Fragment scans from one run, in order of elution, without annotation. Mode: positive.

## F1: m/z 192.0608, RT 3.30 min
68.982 4
82.014 6
86.993 7
100.024 16
105.003 7
110.008 10
118.034 7
128.019 100
146.029 33
151.035 6

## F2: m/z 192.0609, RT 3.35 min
68.982 4
82.014 6
86.993 7
100.024 15
105.003 7
110.008 10
118.034 6
128.019 100
146.029 33
151.035 5

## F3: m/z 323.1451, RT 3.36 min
84.960 4
158.927 3
170.957 1
176.937 1
204.932 3
214.917 2
217.951 2
224.977 1
232.927 6
234.961 2
235.962 3
236.956 1
250.938 8
258.936 4
282.904 17
299.907 1
300.913 11
323.145 100

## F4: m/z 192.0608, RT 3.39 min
68.982 4
82.014 6
86.993 8
100.024 15
105.003 7
110.008 10
118.034 6
128.019 100
129.020 2
146.029 34
151.035 5

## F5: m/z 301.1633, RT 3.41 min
55.018 37
84.960 4
88.953 4
113.059 100
162.920 4
180.930 3
208.926 4
208.954 4
236.920 12
236.949 6
237.907 2
254.931 11
254.958 2

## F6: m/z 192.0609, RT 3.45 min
68.982 4
82.014 6
86.993 8
100.024 15
105.003 7
110.008 10
118.034 6
128.019 100
146.029 32
151.035 5

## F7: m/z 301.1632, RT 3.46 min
55.018 35
84.960 3
88.953 2
113.059 100
162.920 4
180.931 3
190.915 2
208.926 2
208.954 3
236.920 12
236.949 7
237.907 2
254.931 13

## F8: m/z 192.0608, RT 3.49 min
68.982 4
82.014 6
86.993 8
100.024 16
105.003 7
110.008 11
118.034 6
128.019 100
146.029 33
151.035 5

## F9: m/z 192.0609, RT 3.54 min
68.982 4
82.014 7
86.993 8
100.024 15
105.003 7
110.008 11
118.034 6
128.019 100
146.029 31
151.035 6

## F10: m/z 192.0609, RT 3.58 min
68.982 4
82.014 6
86.993 7
100.024 14
105.003 7
110.008 9
118.034 6
128.019 100
146.029 33
151.035 5

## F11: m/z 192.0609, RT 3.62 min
68.982 4
82.014 6
86.993 7
100.024 15
105.003 7
110.008 10
118.034 6
128.019 100
146.029 33
151.035 5

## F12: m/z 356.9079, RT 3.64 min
52.957 2
90.977 100
97.131 3
131.142 4
163.051 4
220.934 39
288.921 57

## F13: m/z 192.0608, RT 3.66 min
68.982 4
82.014 6
86.993 7
100.024 15
105.003 7
110.008 9
118.034 6
128.019 100
146.029 35
151.035 5

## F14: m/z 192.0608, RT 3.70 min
68.982 4
82.014 6
86.993 7
100.024 15
105.003 7
110.008 9
118.034 6
128.019 100
146.029 33
151.035 5

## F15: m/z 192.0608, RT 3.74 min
68.982 4
82.014 7
86.993 7
100.024 16
105.003 8
110.008 10
118.034 6
128.019 100
146.029 32
151.035 5

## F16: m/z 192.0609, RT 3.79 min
68.982 4
82.014 6
86.993 8
100.024 16
105.003 7
110.008 11
118.034 6
128.019 100
146.029 34
151.035 6

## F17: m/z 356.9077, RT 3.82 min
53.909 3
58.079 3
76.941 3
84.959 4
90.977 100
220.933 41
288.920 53
328.892 6

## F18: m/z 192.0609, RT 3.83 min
68.982 4
82.014 7
86.993 8
100.024 16
105.003 7
110.008 11
118.034 6
128.019 100
146.029 32
151.035 6

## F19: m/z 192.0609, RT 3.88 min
68.982 4
82.014 7
86.993 7
100.024 16
105.003 7
110.008 10
118.034 6
128.019 100
129.020 2
146.029 31
151.035 5

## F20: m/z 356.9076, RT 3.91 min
90.977 100
220.934 44
288.921 42
288.950 5
328.891 7

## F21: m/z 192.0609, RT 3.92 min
68.982 5
82.014 6
86.993 7
100.024 16
105.003 7
110.008 10
118.034 6
128.019 100
129.020 2
146.029 33
151.035 6

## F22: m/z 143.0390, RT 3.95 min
56.965 13
70.013 18
79.018 100
88.023 38
120.023 2

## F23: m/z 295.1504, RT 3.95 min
64.886 2
90.977 7
113.012 2
233.031 3
239.089 4
243.960 3
271.955 11
272.951 14
295.150 100

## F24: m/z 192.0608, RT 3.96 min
68.982 4
82.014 6
86.993 7
100.024 15
105.003 7
110.008 10
118.034 6
128.019 100
146.029 33
151.035 6

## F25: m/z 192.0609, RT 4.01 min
68.983 4
82.014 6
86.993 8
100.024 15
105.003 7
110.008 10
118.034 6
128.019 100
146.029 35
151.035 6

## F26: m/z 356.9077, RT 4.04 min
90.977 100
220.934 49
288.920 52
300.896 6

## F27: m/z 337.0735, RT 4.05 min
84.960 13
90.977 10
158.927 13
176.938 9
181.953 3
186.922 5
194.950 4
204.933 10
214.916 6
222.942 6
232.927 49
250.938 43
258.938 5
286.932 11
290.903 4
308.912 13
314.926 12
337.073 100

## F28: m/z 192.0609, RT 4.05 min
68.982 4
82.014 6
86.993 7
100.024 15
105.003 8
110.008 10
118.034 6
128.019 100
146.029 33
151.035 5

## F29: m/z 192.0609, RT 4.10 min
68.982 4
82.014 7
86.993 8
100.024 16
105.003 7
110.008 10
118.034 7
128.019 100
146.029 32
151.035 5

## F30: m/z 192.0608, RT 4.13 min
68.982 4
82.014 7
86.993 7
100.024 16
105.003 7
110.008 10
118.034 7
128.019 100
146.029 35
151.035 6

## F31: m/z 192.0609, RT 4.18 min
68.982 4
82.014 7
86.993 8
100.024 15
105.003 8
110.008 10
118.034 6
128.019 100
146.029 31
151.035 5

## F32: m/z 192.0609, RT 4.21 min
68.982 4
82.014 5
86.993 7
100.024 16
105.003 7
110.008 10
118.034 7
128.019 100
146.029 34
151.035 6

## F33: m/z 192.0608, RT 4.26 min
68.982 4
82.014 6
86.993 7
100.024 15
105.003 7
110.008 10
118.034 7
128.019 100
146.029 33
151.035 6

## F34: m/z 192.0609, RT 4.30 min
68.982 4
82.014 6
86.993 8
100.024 16
105.003 8
110.008 10
118.034 6
128.019 100
146.029 32
151.035 6

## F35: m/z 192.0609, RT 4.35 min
68.982 5
82.014 7
86.993 8
100.024 16
105.003 7
110.008 10
118.034 6
128.019 100
146.029 32
151.035 6

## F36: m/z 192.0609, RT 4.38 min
68.982 4
82.014 6
86.993 7
100.024 15
105.003 7
110.008 11
118.034 6
128.019 100
129.020 2
146.029 33
151.035 6

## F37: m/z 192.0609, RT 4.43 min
68.982 4
82.014 6
86.993 8
100.024 16
105.003 7
110.008 10
118.034 6
128.019 100
129.020 2
146.029 34
151.035 6

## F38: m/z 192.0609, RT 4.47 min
68.982 4
82.014 6
86.993 6
100.024 16
105.003 7
110.008 10
118.034 6
128.019 100
146.029 34
151.035 6

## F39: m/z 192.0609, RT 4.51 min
68.982 5
82.014 6
86.993 7
100.024 16
105.003 7
110.008 10
118.034 6
128.019 100
129.020 2
146.029 33
151.035 6

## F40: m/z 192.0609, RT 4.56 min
68.982 5
82.014 6
86.993 7
100.024 15
105.003 7
110.008 9
118.034 6
128.019 100
146.029 32
151.035 6

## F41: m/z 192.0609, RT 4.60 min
68.982 4
82.014 7
86.993 6
100.024 16
105.003 7
110.008 10
118.034 6
128.019 100
146.029 33
151.035 6

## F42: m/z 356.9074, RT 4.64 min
62.939 3
90.977 100
203.047 6
220.933 41
259.108 10
278.297 4
288.921 54

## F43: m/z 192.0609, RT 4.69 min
68.982 4
82.014 7
86.993 7
100.024 15
105.003 7
110.008 10
118.034 6
128.019 100
146.029 32
151.035 5

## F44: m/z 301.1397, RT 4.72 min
84.960 23
88.953 22
114.143 6
162.920 18
180.930 18
190.915 10
198.941 13
208.925 26
208.954 27
218.911 8
226.934 14
226.965 8
236.920 66
236.949 37
254.930 80
254.957 6
272.941 8
301.139 100

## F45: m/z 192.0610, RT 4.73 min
68.982 4
82.014 7
86.993 8
100.024 16
105.003 7
110.008 10
118.034 6
128.019 100
129.020 2
146.029 31
151.035 6

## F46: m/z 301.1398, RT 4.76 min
84.960 15
88.952 16
162.921 21
180.930 21
189.156 6
190.943 6
198.941 13
208.925 21
208.954 24
218.909 7
226.936 19
226.965 12
236.920 81
236.949 40
254.931 76
254.959 16
272.941 8
301.140 100

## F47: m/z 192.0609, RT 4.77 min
68.982 5
82.014 6
86.993 7
100.024 16
105.003 8
110.008 10
118.034 6
128.019 100
146.029 33
151.035 6

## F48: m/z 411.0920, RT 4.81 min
53.990 1
80.952 1
84.960 5
90.977 3
158.927 2
176.937 2
186.922 3
197.231 1
204.932 5
214.917 5
222.943 1
232.927 25
244.908 1
250.938 20
346.907 7
354.873 2
364.917 8
411.092 100

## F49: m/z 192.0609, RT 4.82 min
68.982 4
82.014 6
86.993 8
100.024 16
105.003 7
110.008 10
118.034 6
128.019 100
146.029 34
151.035 6

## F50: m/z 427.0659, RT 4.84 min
84.960 18
158.927 10
176.938 7
181.153 3
186.922 17
204.933 19
214.917 14
222.943 8
232.927 100
234.961 4
250.938 73
337.215 13
344.873 10
357.902 5
362.884 29
380.896 28
385.902 4
427.067 24

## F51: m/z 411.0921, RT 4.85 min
56.076 1
84.960 3
89.060 1
90.977 2
158.927 2
176.938 1
186.922 2
204.933 3
214.917 2
222.942 1
232.927 15
250.938 12
346.907 5
354.872 1
364.918 4
411.092 100

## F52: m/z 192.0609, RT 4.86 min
68.982 4
82.014 6
86.993 7
100.024 15
105.003 7
110.008 10
118.034 7
128.019 100
146.029 33
151.035 6

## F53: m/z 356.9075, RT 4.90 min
69.882 4
84.959 4
90.977 100
189.004 4
220.934 41
250.900 5
288.921 53
301.871 4

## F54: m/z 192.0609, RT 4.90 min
68.982 4
82.014 6
86.993 7
100.024 15
105.003 7
110.008 10
118.034 7
128.019 100
129.020 2
146.029 34
151.035 7

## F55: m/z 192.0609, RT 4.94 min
68.982 4
82.014 7
86.993 7
100.024 16
105.003 7
110.008 10
118.034 7
128.019 100
146.029 32
151.035 7

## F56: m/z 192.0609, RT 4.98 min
68.982 4
82.014 7
86.993 7
100.024 16
105.003 7
110.008 10
118.034 6
128.019 100
146.029 34
151.035 6

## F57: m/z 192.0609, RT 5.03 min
68.982 4
82.014 6
86.993 8
100.024 17
105.003 7
110.008 10
118.034 6
128.019 100
146.029 33
151.035 6

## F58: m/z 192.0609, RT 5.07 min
68.982 4
82.014 6
86.993 7
100.024 16
105.003 7
110.008 10
118.034 6
128.019 100
146.029 32
151.035 6

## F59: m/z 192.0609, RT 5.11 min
68.982 4
82.014 6
86.993 7
100.024 15
105.003 6
110.008 10
118.034 6
128.019 100
146.029 32
151.035 6

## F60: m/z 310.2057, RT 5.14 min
113.015 6
189.951 6
222.903 6
258.936 25
268.922 17
286.931 98
287.933 8
304.942 9
310.206 100

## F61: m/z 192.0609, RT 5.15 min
68.982 4
82.014 7
86.993 8
100.024 17
105.003 7
110.008 11
118.034 7
128.019 100
129.020 2
146.029 33
151.035 6

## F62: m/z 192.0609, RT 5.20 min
68.982 4
82.014 7
86.993 7
100.024 17
105.003 7
110.008 11
118.034 6
128.019 100
146.029 33
151.035 7

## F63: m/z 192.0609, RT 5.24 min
68.982 4
82.014 7
86.993 7
100.024 16
105.003 7
110.008 10
118.034 6
128.019 100
129.020 2
146.029 32
151.035 7

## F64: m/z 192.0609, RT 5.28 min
68.983 5
82.014 7
86.993 7
100.024 15
105.003 7
110.008 10
118.034 6
128.019 100
129.020 2
146.029 32
151.035 6

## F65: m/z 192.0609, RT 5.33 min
68.982 4
82.014 7
86.993 8
100.024 16
105.003 7
110.008 11
118.034 6
128.019 100
129.019 2
146.029 33
151.035 6

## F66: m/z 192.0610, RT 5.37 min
68.982 4
82.014 6
86.993 7
100.024 17
105.003 7
110.008 11
118.034 6
128.019 100
146.029 32
151.035 6

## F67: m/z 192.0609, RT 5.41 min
68.982 4
82.014 6
86.993 8
100.024 14
105.003 7
110.008 10
118.034 6
128.019 100
146.029 32
151.035 7

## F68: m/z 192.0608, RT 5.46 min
68.982 4
82.014 7
86.993 7
100.024 16
105.003 7
110.008 10
118.034 6
128.019 100
146.029 31
151.035 6

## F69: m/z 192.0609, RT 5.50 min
68.982 4
82.014 6
86.993 7
100.024 16
105.003 7
110.008 11
118.034 6
128.019 100
129.020 2
146.029 32
151.035 6

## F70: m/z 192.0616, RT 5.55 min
68.983 4
82.014 6
86.993 7
100.025 17
105.003 7
110.009 11
118.035 6
128.019 100
146.030 32
151.035 7

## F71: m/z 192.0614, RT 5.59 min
68.983 4
82.014 7
86.993 7
100.024 16
105.003 7
110.009 10
118.035 6
128.019 100
146.030 32
151.035 6

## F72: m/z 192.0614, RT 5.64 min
68.983 4
82.014 7
86.993 7
100.024 16
105.003 7
110.009 11
118.035 6
128.019 100
146.030 32
151.035 7

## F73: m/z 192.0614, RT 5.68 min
68.983 4
82.014 6
86.993 8
100.024 15
105.003 7
110.009 10
118.035 6
128.019 100
146.030 31
151.035 7

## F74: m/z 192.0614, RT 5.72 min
68.983 4
82.014 6
86.993 7
100.024 15
105.003 7
110.009 9
118.035 6
128.019 100
129.020 2
146.030 33
151.035 7

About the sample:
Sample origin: Homo sapiens
Treatment: metformin
Material: cancer cell extract
Method: positive mode LC-MS, Q Exactive
Data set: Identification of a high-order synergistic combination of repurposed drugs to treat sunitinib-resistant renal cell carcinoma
